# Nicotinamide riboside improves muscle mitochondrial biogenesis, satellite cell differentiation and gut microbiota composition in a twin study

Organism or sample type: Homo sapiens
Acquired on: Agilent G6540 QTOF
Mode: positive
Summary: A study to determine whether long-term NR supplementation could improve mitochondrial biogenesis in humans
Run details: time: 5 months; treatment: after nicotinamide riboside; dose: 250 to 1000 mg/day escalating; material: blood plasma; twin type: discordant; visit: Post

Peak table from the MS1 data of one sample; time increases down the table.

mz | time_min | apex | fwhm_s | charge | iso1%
1253.900 | 1.47 | 8.8e2 | 6 | - | -
523.297 | 1.47 | 6.9e2 | 6 | - | -
1265.797 | 1.47 | 5.1e2 | 2 | - | -
1025.665 | 1.47 | 3.9e2 | 4 | - | -
1539.913 | 1.47 | 3.7e2 | 3 | - | -
1484.987 | 1.48 | 1.2e3 | 4 | 1 | 69
770.966 | 1.48 | 8.9e2 | 4 | 2 | 61
283.238 | 1.48 | 5.2e2 | 4 | - | -
1029.128 | 1.48 | 4.2e2 | 3 | - | -
812.610 | 1.48 | 4.1e2 | 9 | - | -
1011.638 | 1.49 | 2.0e3 | 4 | 1 | 60
506.357 | 1.49 | 1.6e3 | 5 | - | -
506.324 | 1.49 | 1.6e3 | 4 | - | -
595.256 | 1.49 | 1.5e3 | 5 | 1 | 41
384.772 | 1.49 | 1.3e3 | 4 | 2 | 46
746.562 | 1.49 | 4.8e2 | 24 | - | -
1036.642 | 1.49 | 4.4e2 | 6 | - | -
148.112 | 1.49 | 4.0e2 | 15 | - | -
176.142 | 1.49 | 3.8e2 | 7 | - | -
1001.663 | 1.50 | 2.0e3 | 5 | 1 | 61
532.280 | 1.50 | 8.1e2 | 4 | - | -
208.134 | 1.50 | 7.9e2 | 4 | - | -
540.307 | 1.50 | 7.5e2 | 10 | - | -
476.311 | 1.50 | 6.8e2 | 5 | - | -
229.199 | 1.50 | 5.7e2 | 3 | - | -
834.598 | 1.50 | 5.4e2 | 11 | - | -
702.547 | 1.50 | 5.2e2 | 4 | - | -
975.649 | 1.51 | 1.7e3 | 3 | 1 | 63
504.308 | 1.51 | 1.2e3 | 4 | 1 | 39
199.127 | 1.51 | 8.3e2 | 8 | - | -
212.143 | 1.51 | 8.2e2 | 4 | - | -
999.652 | 1.51 | 6.0e2 | 4 | 1 | 70
710.207 | 1.51 | 6.0e2 | 29 | - | -
330.226 | 1.51 | 5.7e2 | 3 | - | -
262.252 | 1.51 | 4.3e2 | 2 | - | -
132.102 | 1.52 | 1.8e3 | 8 | - | -
640.317 | 1.52 | 1.6e3 | 2 | 1 | 25
761.580 | 1.52 | 1.0e3 | 6 | - | -
574.318 | 1.52 | 9.1e2 | 5 | 1 | 39
351.326 | 1.52 | 6.4e2 | 6 | - | -
422.347 | 1.52 | 5.9e2 | 7 | - | -
454.376 | 1.52 | 4.6e2 | 7 | - | -
480.308 | 1.53 | 1.6e3 | 4 | - | -
193.142 | 1.53 | 4.4e2 | 5 | - | -
631.177 | 1.53 | 4.3e2 | 8 | - | -
1126.511 | 1.53 | 4.1e2 | 4 | - | -
150.127 | 1.53 | 4.1e2 | 10 | - | -
601.472 | 1.53 | 3.9e2 | 6 | - | -
632.181 | 1.53 | 3.8e2 | 6 | - | -
154.061 | 1.54 | 1.9e3 | 3 | - | -
273.085 | 1.54 | 1.6e3 | 2 | - | -
159.027 | 1.54 | 1.2e3 | 4 | - | -
226.180 | 1.54 | 6.9e2 | 11 | - | -
86.070 | 1.54 | 6.9e2 | 7 | - | -
365.346 | 1.54 | 6.5e2 | 10 | - | -
119.034 | 1.54 | 6.0e2 | 3 | - | -
157.133 | 1.54 | 5.2e2 | 7 | - | -
585.478 | 1.54 | 4.7e2 | 12 | - | -
363.307 | 1.54 | 4.6e2 | 4 | - | -
309.298 | 1.54 | 4.1e2 | 14 | - | -
181.084 | 1.55 | 1.8e3 | 2 | - | -
537.535 | 1.55 | 1.1e3 | 52 | - | -
351.330 | 1.55 | 7.0e2 | 13 | - | -
815.002 | 1.55 | 4.0e2 | 4 | - | -
709.102 | 1.55 | 4.0e2 | 3 | - | -
961.628 | 1.56 | 5.0e2 | 2 | - | -
768.590 | 1.56 | 4.3e2 | 8 | - | -
302.195 | 1.56 | 4.1e2 | 8 | - | -
475.281 | 1.56 | 3.7e2 | 2 | - | -
935.610 | 1.57 | 2.2e3 | 3 | 1 | 56
188.071 | 1.57 | 1.7e3 | 4 | - | -
336.315 | 1.57 | 8.6e2 | 7 | - | -
450.299 | 1.57 | 7.6e2 | 4 | - | -
481.345 | 1.57 | 6.8e2 | 7 | - | -
985.627 | 1.57 | 6.3e2 | 3 | 1 | 74
464.286 | 1.57 | 5.4e2 | 4 | - | -
466.328 | 1.57 | 5.0e2 | 4 | - | -
629.177 | 1.57 | 4.2e2 | 5 | - | -
155.117 | 1.57 | 3.9e2 | 4 | - | -
506.264 | 1.58 | 1.3e3 | 4 | - | -
244.191 | 1.58 | 1.2e3 | 67 | - | -
266.111 | 1.58 | 5.5e2 | 2 | - | -
210.160 | 1.58 | 5.2e2 | 14 | - | -
185.164 | 1.58 | 4.3e2 | 5 | - | -
382.376 | 1.58 | 4.1e2 | 4 | - | -
146.060 | 1.58 | 3.8e2 | 5 | - | -
136.112 | 1.59 | 1.6e3 | 11 | - | -
257.224 | 1.60 | 5.5e2 | 12 | - | -
146.027 | 1.60 | 4.9e2 | 7 | - | -
452.313 | 1.62 | 5.8e2 | 2 | - | -
212.144 | 1.63 | 1.2e3 | 27 | - | -
466.294 | 1.63 | 1.0e3 | 5 | - | -
540.366 | 1.63 | 9.0e2 | 5 | - | -
301.184 | 1.63 | 7.0e2 | 2 | - | -
280.238 | 1.63 | 4.9e2 | 9 | - | -
193.145 | 1.63 | 4.2e2 | 12 | - | -
688.520 | 1.63 | 4.0e2 | 16 | - | -
257.150 | 1.64 | 2.1e3 | 5 | - | -
292.155 | 1.64 | 1.0e3 | 3 | - | -
628.499 | 1.64 | 8.6e2 | 7 | - | -
